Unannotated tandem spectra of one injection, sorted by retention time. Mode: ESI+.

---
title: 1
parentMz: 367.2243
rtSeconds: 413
mz: [79.0555, 95.0866, 109.1013, 119.0846, 131.0841, 141.0687, 148.1191, 157.1036, 161.1331, 184.0744, 214.9844, 216.1738, 288.1953, 324.3293, 347.2582, 365.1396, 365.2025, 365.2675]
intensity: [3767, 3633, 2800, 3000, 4734, 3000, 2766, 3000, 3533, 2834, 3401, 2900, 3201, 3232, 5068, 4333, 9199, 10000]

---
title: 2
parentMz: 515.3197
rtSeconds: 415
mz: [88.0409, 104.1088, 119.0887, 155.0103, 173.0172, 184.0727, 185.0408, 327.2913, 328.2939, 340.2861, 401.3383, 402.3392, 459.2484, 515.3199]
intensity: [305, 258, 212, 423, 187, 493, 178, 2629, 374, 234, 546, 207, 475, 10000]

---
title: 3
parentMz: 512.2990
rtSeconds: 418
mz: [88.0402, 98.9828, 104.1070, 124.9994, 155.0088, 173.0197, 184.0741, 253.2528, 313.2749, 327.2879, 328.2932, 340.2878, 347.2886, 509.3053, 510.3645]
intensity: [524, 729, 1893, 817, 1281, 668, 4609, 784, 447, 10000, 2720, 1148, 442, 596, 977]

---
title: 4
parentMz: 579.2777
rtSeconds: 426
mz: [115.0368, 176.9929, 184.0737, 195.0030, 198.9751, 210.2223, 230.9942, 301.1424, 341.0535, 353.2661, 354.2697, 355.2740, 385.2685, 395.2743, 485.2070, 487.2235, 577.2526, 579.2711]
intensity: [522, 1487, 870, 2888, 1045, 458, 972, 2231, 748, 10000, 1980, 526, 538, 461, 1209, 736, 740, 3157]

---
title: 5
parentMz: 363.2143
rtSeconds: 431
mz: [119.0843, 361.2416, 363.2145]
intensity: [524, 1716, 10000]

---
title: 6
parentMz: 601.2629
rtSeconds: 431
mz: [95.0851, 124.0082, 198.9654, 239.2006, 253.2147, 256.2289, 266.2869, 270.9851, 271.9885, 288.9990, 334.2383, 345.0279, 348.2571, 349.2625, 366.2672, 586.4525, 587.4526, 601.2625]
intensity: [59, 92, 120, 358, 71, 75, 52, 445, 62, 54, 85, 54, 1145, 90, 253, 512, 96, 10000]

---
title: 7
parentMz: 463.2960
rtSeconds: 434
mz: [84.0817, 98.9854, 130.0661, 144.0812, 146.0607, 155.0114, 159.0927, 175.1476, 188.0709, 189.0739, 205.0964, 294.3158, 295.3192, 312.3261, 313.3294, 392.2929, 448.3188, 463.2998]
intensity: [322, 254, 207, 218, 1237, 1044, 1244, 208, 4785, 691, 444, 10000, 1376, 2117, 375, 544, 579, 265]

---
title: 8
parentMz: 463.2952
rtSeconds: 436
mz: [84.0822, 98.9851, 146.0609, 155.0101, 159.0922, 188.0702, 189.0733, 294.3159, 295.3196, 312.3254, 313.3310, 392.2943, 448.3219]
intensity: [270, 206, 721, 571, 812, 2583, 272, 10000, 1348, 2478, 361, 559, 346]

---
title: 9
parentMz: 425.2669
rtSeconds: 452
mz: [91.0549, 93.0717, 119.0876, 120.0804, 149.0605, 325.2192, 365.1983, 422.2801, 423.2686, 425.2669]
intensity: [519, 467, 467, 2808, 525, 461, 1327, 484, 905, 10000]

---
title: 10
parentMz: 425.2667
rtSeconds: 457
mz: [93.0713, 120.0811, 121.0843, 149.0580, 166.0884, 293.1381, 422.3188, 425.2663]
intensity: [527, 10000, 764, 555, 2386, 534, 1312, 6729]

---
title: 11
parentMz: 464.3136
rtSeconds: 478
mz: [148.1135, 154.0851, 176.1445, 225.0463, 284.1623, 294.3171, 298.1803, 299.0604, 317.2342, 319.2493, 320.2601, 351.2292, 352.2299, 422.3081, 450.3012, 461.2879, 462.2950, 464.3134]
intensity: [384, 271, 349, 204, 239, 302, 276, 219, 193, 471, 369, 906, 396, 289, 544, 299, 762, 10000]

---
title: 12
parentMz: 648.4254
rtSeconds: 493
mz: [396.2171, 410.2318, 411.2347, 412.2370, 436.2193, 469.2235, 509.4600, 648.4234]
intensity: [274, 1586, 344, 176, 160, 162, 166, 10000]

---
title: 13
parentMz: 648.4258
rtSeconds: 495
mz: [184.8913, 396.2150, 410.2336, 411.2343, 436.2106, 648.4261]
intensity: [144, 132, 1555, 329, 144, 10000]

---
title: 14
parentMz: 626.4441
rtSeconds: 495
mz: [278.2087, 353.2113, 370.2405, 371.2408, 388.2493, 389.2477, 476.9941, 477.9883, 478.9933, 528.4733, 540.0080, 541.0076, 559.0237, 608.4338, 609.4382, 623.0317, 624.0333, 626.4430]
intensity: [1594, 489, 1143, 312, 1742, 298, 302, 312, 379, 851, 493, 1361, 414, 1278, 492, 10000, 2844, 1998]

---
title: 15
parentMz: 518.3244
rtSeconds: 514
mz: [149.0579, 184.8878, 210.0881, 281.0551, 299.0638, 370.2713, 371.2752, 377.2354, 380.2242, 409.2577, 410.2627, 459.2457, 474.3352, 475.3368, 500.3119, 501.3107, 515.3634, 518.3231]
intensity: [553, 669, 1030, 598, 997, 2581, 1126, 547, 553, 2800, 1320, 1267, 7090, 2876, 3469, 972, 592, 10000]

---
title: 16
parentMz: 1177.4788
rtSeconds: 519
mz: [587.2293, 588.2328, 589.2445, 590.2479, 591.2503]
intensity: [3279, 1672, 10000, 3772, 744]

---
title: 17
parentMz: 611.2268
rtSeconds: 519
mz: [507.2133, 508.2181, 533.1942, 534.2028, 535.2097, 536.2189, 539.2391, 565.2283, 608.4189, 609.2099, 609.3394, 611.2249]
intensity: [605, 344, 1853, 344, 2255, 572, 880, 467, 717, 5952, 1241, 10000]

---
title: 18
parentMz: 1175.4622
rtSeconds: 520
mz: [587.2289, 588.2321, 589.2438, 590.2468, 591.2504]
intensity: [8398, 3396, 10000, 3545, 659]

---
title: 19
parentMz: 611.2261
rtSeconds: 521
mz: [507.2148, 508.2095, 525.2933, 533.1944, 535.2079, 536.2240, 537.2242, 539.2424, 565.2231, 567.2468, 608.4152, 609.2120, 609.3375, 609.4003, 611.2242]
intensity: [456, 722, 687, 1692, 1615, 728, 1307, 1047, 722, 698, 882, 6626, 1367, 668, 10000]

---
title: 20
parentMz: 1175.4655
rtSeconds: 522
mz: [587.2294, 588.2322, 589.2445, 590.2480, 591.2513]
intensity: [5444, 2100, 10000, 3672, 723]

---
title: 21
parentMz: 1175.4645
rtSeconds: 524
mz: [587.2297, 588.2328, 589.2449, 590.2476, 591.2526]
intensity: [9800, 4026, 10000, 3643, 675]

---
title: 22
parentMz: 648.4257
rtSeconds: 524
mz: [396.2175, 410.2322, 411.2360, 648.4244]
intensity: [281, 1804, 400, 10000]

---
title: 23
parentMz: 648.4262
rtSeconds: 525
mz: [396.2159, 410.2299, 411.2316, 412.2264, 606.4114, 648.4232]
intensity: [346, 1906, 521, 156, 152, 10000]

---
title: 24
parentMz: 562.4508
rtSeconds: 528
mz: [95.0875, 107.0870, 123.1174, 124.0079, 195.0054, 238.2545, 320.2278, 321.2294, 334.2401, 335.2445, 338.2371, 339.2386, 348.2495, 352.2483, 353.2554, 544.4376, 559.5191, 560.5193]
intensity: [772, 547, 1053, 2786, 828, 632, 10000, 1698, 6040, 1221, 4744, 1348, 667, 2576, 1060, 955, 1263, 590]

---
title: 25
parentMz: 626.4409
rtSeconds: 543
mz: [278.2091, 289.9427, 370.2359, 388.2501, 393.9702, 394.9724, 455.9855, 456.9881, 528.4684, 540.0066, 541.0071, 542.0071, 559.0150, 608.4335, 622.0281, 623.0312, 624.0327, 626.4404]
intensity: [795, 236, 327, 618, 286, 248, 243, 305, 227, 463, 898, 291, 361, 446, 352, 10000, 2979, 1000]

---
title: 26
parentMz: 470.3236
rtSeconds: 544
mz: [334.2792, 356.2572, 357.2591, 426.3336, 427.3325, 452.3131, 467.5408, 470.3230]
intensity: [695, 10000, 4458, 2147, 1622, 1541, 941, 4636]

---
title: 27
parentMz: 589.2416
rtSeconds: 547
mz: [455.2214, 457.2315, 483.2172, 484.2256, 485.2333, 500.2147, 502.2288, 511.2136, 513.2274, 514.2305, 527.2075, 528.2068, 529.2177, 543.2342, 545.2574, 546.2541, 587.2287, 589.2422]
intensity: [504, 427, 1328, 637, 1105, 430, 432, 1270, 1350, 416, 639, 446, 694, 912, 1016, 474, 7935, 10000]

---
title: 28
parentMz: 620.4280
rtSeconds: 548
mz: [289.9424, 331.9554, 334.2416, 351.9592, 353.9556, 393.9729, 395.9691, 413.9795, 415.9744, 455.9867, 457.9812, 475.9922, 477.9904, 540.0073, 541.0081, 558.0175, 600.4634, 620.4305]
intensity: [779, 1245, 570, 815, 641, 1866, 452, 1309, 1437, 1743, 698, 2109, 3794, 10000, 1235, 2991, 541, 3330]

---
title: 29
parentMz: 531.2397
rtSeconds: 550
mz: [184.8869, 441.2128, 443.2211, 445.2468, 455.2178, 456.2294, 457.2355, 458.2478, 459.2512, 460.2583, 461.2672, 503.2472, 517.2208, 529.2230, 531.2398]
intensity: [534, 221, 411, 291, 242, 972, 523, 798, 545, 951, 414, 346, 223, 8359, 10000]

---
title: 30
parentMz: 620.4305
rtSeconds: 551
mz: [289.9415, 290.9275, 331.9552, 334.2397, 351.9616, 393.9707, 395.9649, 413.9774, 415.9746, 455.9875, 457.9861, 475.9932, 477.9893, 478.9873, 540.0063, 541.0103, 558.0165, 620.4298]
intensity: [620, 461, 951, 786, 466, 1619, 600, 1262, 1471, 1353, 474, 1934, 3745, 495, 10000, 995, 2922, 5254]

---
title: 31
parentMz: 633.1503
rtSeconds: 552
mz: [184.8876, 223.0642, 285.0072, 357.0666, 358.0631, 494.4980, 495.4667, 633.1505]
intensity: [299, 304, 214, 409, 196, 417, 226, 10000]

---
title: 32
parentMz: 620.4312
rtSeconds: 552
mz: [269.9349, 289.9411, 331.9543, 334.2411, 351.9615, 353.9550, 393.9711, 413.9768, 415.9711, 455.9856, 457.9833, 475.9940, 477.9884, 540.0066, 541.0094, 558.0161, 600.4648, 620.4293]
intensity: [503, 538, 1346, 936, 714, 503, 1769, 1409, 1147, 1570, 663, 2295, 3293, 10000, 944, 2966, 637, 7622]

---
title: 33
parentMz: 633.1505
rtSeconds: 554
mz: [184.8896, 223.0734, 224.0630, 285.0092, 286.0146, 287.0149, 300.0660, 301.0625, 334.2400, 352.2542, 355.0651, 356.0695, 357.0706, 358.0646, 361.0214, 633.1500]
intensity: [219, 200, 163, 219, 303, 182, 192, 367, 196, 202, 256, 264, 287, 188, 221, 10000]

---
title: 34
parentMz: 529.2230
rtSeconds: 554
mz: [158.9644, 184.8889, 341.3060, 342.3077, 441.2023, 442.2104, 456.2317, 457.2335, 458.2414, 459.2534, 460.2586, 461.2615, 485.2311, 527.3903, 529.2250]
intensity: [378, 387, 1065, 745, 329, 329, 1489, 711, 1006, 840, 674, 499, 470, 324, 10000]

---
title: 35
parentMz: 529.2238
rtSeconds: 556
mz: [184.8890, 341.3046, 441.2063, 442.2191, 456.2304, 457.2336, 458.2438, 460.2653, 469.2318, 501.2285, 503.2530, 505.2620, 513.2228, 529.2227]
intensity: [899, 589, 336, 541, 1191, 345, 859, 620, 406, 371, 340, 489, 340, 10000]

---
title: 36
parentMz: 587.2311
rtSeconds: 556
mz: [184.8880, 342.2119, 356.2234, 374.2336, 483.2186, 484.2267, 485.2346, 511.2173, 513.2288, 514.2312, 527.2061, 529.2253, 530.2280, 543.2402, 545.2539, 566.4205, 584.4312, 587.2291]
intensity: [1161, 929, 1064, 1002, 1510, 1425, 1669, 1754, 2128, 1400, 1406, 1534, 1064, 1986, 1919, 880, 972, 10000]

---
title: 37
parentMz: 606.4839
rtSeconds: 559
mz: [123.1173, 184.0730, 238.2528, 239.2016, 239.2546, 256.2298, 256.2617, 266.2857, 334.2400, 336.2300, 348.2568, 349.2619, 350.2520, 366.2652, 547.2720, 586.4539, 587.4527, 606.4797]
intensity: [671, 858, 10000, 2709, 1934, 719, 1337, 889, 1088, 3663, 7568, 1947, 653, 1662, 1058, 3627, 1324, 1784]

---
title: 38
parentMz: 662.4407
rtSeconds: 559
mz: [184.0719, 195.0029, 320.8637, 355.0864, 396.2139, 397.2197, 523.4698, 606.4100, 607.3468, 620.4294, 621.4339, 662.4402]
intensity: [817, 347, 275, 235, 670, 380, 474, 926, 302, 546, 573, 10000]

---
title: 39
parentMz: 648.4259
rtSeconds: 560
mz: [184.8909, 396.2070, 410.2313, 411.2360, 436.2154, 606.4173, 607.4120, 645.4362, 648.4246]
intensity: [386, 296, 2588, 374, 511, 877, 577, 327, 10000]

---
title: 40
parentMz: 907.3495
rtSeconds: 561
mz: [515.1953, 620.4282, 839.4907, 907.3492]
intensity: [79, 164, 60, 10000]

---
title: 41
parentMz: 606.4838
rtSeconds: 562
mz: [184.8884, 238.2527, 239.2011, 239.2583, 253.2163, 256.2276, 256.2635, 257.2722, 266.2882, 334.2500, 336.2314, 337.2298, 348.2570, 349.2563, 350.2583, 586.4521, 604.3520, 606.4854]
intensity: [786, 10000, 2285, 2207, 575, 1149, 1631, 609, 644, 550, 3307, 703, 5160, 1410, 521, 1921, 496, 1690]

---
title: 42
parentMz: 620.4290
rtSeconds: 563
mz: [289.9432, 331.9526, 333.9491, 334.2414, 351.9607, 371.9670, 393.9709, 413.9770, 415.9720, 455.9869, 457.9844, 475.9946, 477.9903, 540.0059, 541.0098, 558.0162, 559.0225, 620.4304]
intensity: [464, 913, 448, 663, 947, 496, 2074, 1224, 1581, 2169, 495, 2139, 2734, 8545, 966, 2546, 399, 10000]

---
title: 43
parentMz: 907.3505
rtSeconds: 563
mz: [515.2006, 620.4261, 621.4359, 736.6031, 839.4800, 907.3484]
intensity: [221, 319, 125, 106, 79, 10000]

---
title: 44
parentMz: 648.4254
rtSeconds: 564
mz: [184.8876, 264.2692, 410.2356, 411.2331, 436.2093, 607.4109, 646.4476, 648.4233]
intensity: [575, 388, 1921, 575, 337, 381, 278, 10000]

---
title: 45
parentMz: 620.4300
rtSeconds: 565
mz: [269.9362, 289.9436, 331.9544, 334.2433, 351.9604, 353.9542, 393.9714, 413.9761, 415.9717, 455.9866, 457.9835, 475.9933, 477.9891, 540.0065, 541.0101, 558.0165, 600.4698, 620.4294]
intensity: [464, 409, 914, 892, 549, 532, 1823, 1021, 1230, 1279, 488, 1683, 2693, 7754, 759, 2460, 446, 10000]

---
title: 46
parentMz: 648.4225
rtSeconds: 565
mz: [184.8875, 306.9036, 410.2299, 411.2322, 436.2043, 606.4166, 648.4263]
intensity: [486, 372, 1890, 471, 284, 567, 10000]

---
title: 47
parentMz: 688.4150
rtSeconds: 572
mz: [184.0732, 216.9216, 284.8119, 379.0905, 411.1100, 549.4825, 620.4296, 621.4273, 622.4299, 632.4338, 685.4392, 686.4438]
intensity: [1500, 582, 599, 895, 509, 431, 10000, 3379, 795, 632, 901, 688]

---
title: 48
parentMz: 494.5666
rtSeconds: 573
mz: [184.0713, 184.8906, 384.2876, 494.5670]
intensity: [485, 1493, 417, 10000]

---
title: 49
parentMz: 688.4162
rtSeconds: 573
mz: [184.0739, 184.8902, 284.8110, 411.1163, 549.4888, 620.4288, 621.4299, 622.4347, 685.5775, 686.4393]
intensity: [831, 810, 531, 992, 1229, 10000, 4797, 1396, 656, 622]

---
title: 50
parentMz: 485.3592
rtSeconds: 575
mz: [90.9760, 184.8888, 482.5291, 485.3616]
intensity: [469, 818, 464, 10000]

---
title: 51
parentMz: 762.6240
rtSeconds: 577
mz: [144.0993, 184.0726, 195.0913, 456.3673, 474.3862, 578.4514, 620.4285, 621.4337, 622.4345, 627.5315, 648.4293, 656.5258, 660.4264, 661.4297, 760.6091, 762.6241]
intensity: [296, 572, 224, 419, 345, 261, 3601, 1591, 322, 362, 348, 373, 379, 276, 6685, 10000]

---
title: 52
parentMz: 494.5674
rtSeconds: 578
mz: [184.0741, 184.8871, 242.8445, 494.5676]
intensity: [1205, 1356, 483, 10000]

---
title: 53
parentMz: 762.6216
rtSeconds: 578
mz: [184.0731, 226.9539, 506.3912, 618.4201, 620.4301, 621.4319, 622.4379, 627.5318, 656.5342, 660.4216, 760.6110, 762.6238]
intensity: [424, 278, 288, 264, 3611, 2418, 579, 268, 406, 345, 6831, 10000]

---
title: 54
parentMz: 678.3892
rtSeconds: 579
mz: [184.8890, 284.8103, 616.5797, 620.4296, 621.4375, 622.4349, 623.4415]
intensity: [632, 421, 405, 10000, 4036, 1289, 495]

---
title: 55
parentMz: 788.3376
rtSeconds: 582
mz: [164.0053, 184.0734, 215.1391, 618.4258, 620.4292, 621.4327, 622.4365, 623.4296, 648.4277, 649.5119, 681.5264, 747.4897, 786.6182]
intensity: [305, 976, 318, 268, 10000, 3904, 1379, 283, 264, 453, 246, 274, 280]

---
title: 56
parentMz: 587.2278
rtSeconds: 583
mz: [184.8886, 364.2473, 482.2147, 483.2182, 484.2208, 485.2348, 487.2200, 511.2153, 513.2308, 527.2072, 528.2142, 529.2230, 543.2325, 544.2418, 545.2533, 546.2595, 584.5659, 587.2296]
intensity: [1204, 773, 815, 1387, 882, 1028, 864, 1235, 1478, 1119, 827, 1119, 620, 663, 1630, 748, 912, 10000]

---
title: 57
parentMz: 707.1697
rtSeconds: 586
mz: [151.0400, 184.0717, 184.8900, 223.0641, 267.9977, 285.0117, 286.0096, 299.0592, 300.0634, 355.0703, 356.0699, 357.0712, 359.0260, 361.0325, 620.4321, 621.4249, 705.3795, 707.1681]
intensity: [105, 103, 146, 131, 113, 198, 113, 132, 154, 269, 192, 266, 108, 233, 226, 117, 111, 10000]

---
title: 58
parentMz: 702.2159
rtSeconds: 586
mz: [184.0746, 223.0644, 225.0443, 266.9972, 285.0102, 299.0623, 301.0592, 355.0710, 356.0692, 357.0706, 359.0309, 360.0321, 361.0285, 371.1023, 373.0887, 429.0877, 430.0887, 698.9393]
intensity: [6543, 5190, 2961, 1838, 2734, 4702, 1536, 10000, 2939, 3740, 4497, 1752, 1772, 2476, 1545, 2411, 1545, 1481]

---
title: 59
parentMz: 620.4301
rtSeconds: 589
mz: [289.9439, 331.9542, 348.2578, 351.9594, 352.9439, 393.9706, 395.9702, 413.9789, 415.9735, 455.9862, 457.9817, 475.9932, 477.9894, 540.0071, 541.0085, 558.0175, 618.4180, 620.4296]
intensity: [240, 359, 224, 211, 155, 796, 178, 367, 400, 624, 177, 581, 1350, 2976, 286, 1056, 163, 10000]

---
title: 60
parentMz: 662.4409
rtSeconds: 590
mz: [226.9487, 284.8161, 396.2193, 410.2317, 411.2359, 620.4285, 621.4335, 622.4320, 659.4482, 662.4405]
intensity: [287, 305, 855, 740, 402, 3230, 1042, 772, 424, 10000]

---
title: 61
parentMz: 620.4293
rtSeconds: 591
mz: [125.9930, 269.9373, 289.9419, 331.9537, 333.9499, 348.2578, 351.9605, 393.9690, 413.9765, 415.9751, 455.9884, 457.9813, 475.9953, 477.9874, 540.0058, 541.0090, 558.0158, 620.4288]
intensity: [162, 143, 179, 411, 127, 139, 230, 639, 432, 351, 522, 156, 553, 1060, 2759, 354, 729, 10000]

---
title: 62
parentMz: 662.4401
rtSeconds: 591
mz: [184.0737, 396.2125, 410.2268, 606.4120, 620.4278, 621.4376, 622.4224, 659.5825, 662.4420]
intensity: [297, 854, 784, 811, 4033, 1031, 494, 429, 10000]

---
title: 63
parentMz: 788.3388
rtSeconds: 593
mz: [120.9658, 164.0100, 184.0747, 284.8171, 285.8124, 563.4654, 620.4291, 621.4324, 622.4283, 623.4321, 627.5307, 649.4225, 786.5275]
intensity: [225, 468, 267, 486, 202, 580, 10000, 4165, 1426, 295, 243, 293, 373]

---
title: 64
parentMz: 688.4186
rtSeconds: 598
mz: [226.9585, 267.1173, 284.8159, 620.4301, 621.4364, 622.4355, 623.4266, 685.4406]
intensity: [232, 206, 334, 10000, 3066, 1102, 242, 334]

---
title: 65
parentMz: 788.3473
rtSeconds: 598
mz: [184.0753, 284.8098, 563.4628, 620.4292, 621.4332, 622.4374, 649.5150, 784.5988, 785.5884, 786.5488, 786.6108]
intensity: [417, 202, 232, 10000, 4016, 1118, 363, 405, 516, 339, 288]

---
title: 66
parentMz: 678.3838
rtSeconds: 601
mz: [124.9994, 184.0728, 184.8900, 197.0766, 216.9215, 226.9494, 284.8144, 537.4922, 620.4288, 621.4326, 622.4339, 675.4168, 675.4865, 676.4619]
intensity: [273, 2406, 515, 287, 287, 280, 424, 508, 10000, 3813, 1240, 420, 326, 336]

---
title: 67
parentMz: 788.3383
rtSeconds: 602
mz: [184.0734, 620.4295, 621.4344, 622.4307, 623.4364, 648.4271, 784.5865, 785.5964, 786.6012]
intensity: [335, 10000, 3594, 1266, 215, 273, 2556, 1616, 451]

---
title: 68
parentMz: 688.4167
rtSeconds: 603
mz: [620.4285, 621.4355, 622.4347, 685.4337]
intensity: [10000, 2847, 1221, 376]

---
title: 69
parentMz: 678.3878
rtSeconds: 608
mz: [158.9627, 184.0715, 226.9522, 284.8096, 537.4847, 620.4283, 621.4310, 622.4324, 675.5305, 676.4542]
intensity: [365, 1625, 255, 288, 369, 10000, 3210, 1390, 372, 258]

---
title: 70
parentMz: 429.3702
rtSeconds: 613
mz: [90.9762, 119.0865, 149.0952, 158.9637, 163.1123, 165.0908, 166.0942, 173.0946, 177.0925, 184.8886, 185.8889, 191.1090, 192.1079, 205.1219, 219.1383, 226.9497, 233.1464, 429.3672]
intensity: [741, 484, 1499, 1243, 1196, 10000, 834, 484, 1417, 770, 479, 1079, 641, 864, 1237, 537, 630, 817]

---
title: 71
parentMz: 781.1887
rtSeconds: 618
mz: [158.9641, 285.0110, 299.0617, 355.0685, 356.0778, 357.0701, 371.1022, 373.1021, 431.0842, 620.4343, 621.4268, 781.1880]
intensity: [342, 331, 434, 944, 335, 955, 346, 320, 312, 803, 339, 10000]

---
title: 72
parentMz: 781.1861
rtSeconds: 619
mz: [80.9504, 223.0632, 284.8136, 299.0655, 300.0657, 355.0670, 356.0698, 357.0681, 358.0680, 359.0344, 360.0286, 361.0225, 371.1023, 373.1008, 430.0902, 431.0858, 620.4316, 781.1891]
intensity: [262, 211, 213, 406, 276, 397, 335, 745, 184, 170, 234, 278, 391, 312, 241, 186, 485, 10000]

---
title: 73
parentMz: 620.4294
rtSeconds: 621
mz: [289.9433, 329.9573, 331.9554, 333.9486, 351.9606, 353.9567, 373.9642, 393.9676, 413.9786, 415.9718, 455.9880, 457.9834, 475.9962, 477.9897, 540.0053, 541.0108, 558.0153, 620.4290]
intensity: [143, 94, 128, 105, 183, 122, 101, 446, 246, 316, 411, 145, 493, 878, 2010, 174, 638, 10000]

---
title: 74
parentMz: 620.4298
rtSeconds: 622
mz: [247.9303, 274.9319, 287.9468, 331.9518, 333.9514, 351.9601, 373.9679, 393.9697, 395.9713, 413.9771, 415.9728, 455.9877, 475.9939, 477.9894, 540.0048, 541.0098, 558.0161, 620.4289]
intensity: [128, 117, 180, 247, 116, 225, 132, 517, 128, 378, 280, 625, 485, 963, 2181, 352, 617, 10000]

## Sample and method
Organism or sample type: Kyphosus hawaiiensis
MS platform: maXis
Preparation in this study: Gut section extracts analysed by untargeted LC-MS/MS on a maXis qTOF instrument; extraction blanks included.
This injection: material: gut (foregut or midgut); setting: farmed; treatment: Sargassum diet
Dataset: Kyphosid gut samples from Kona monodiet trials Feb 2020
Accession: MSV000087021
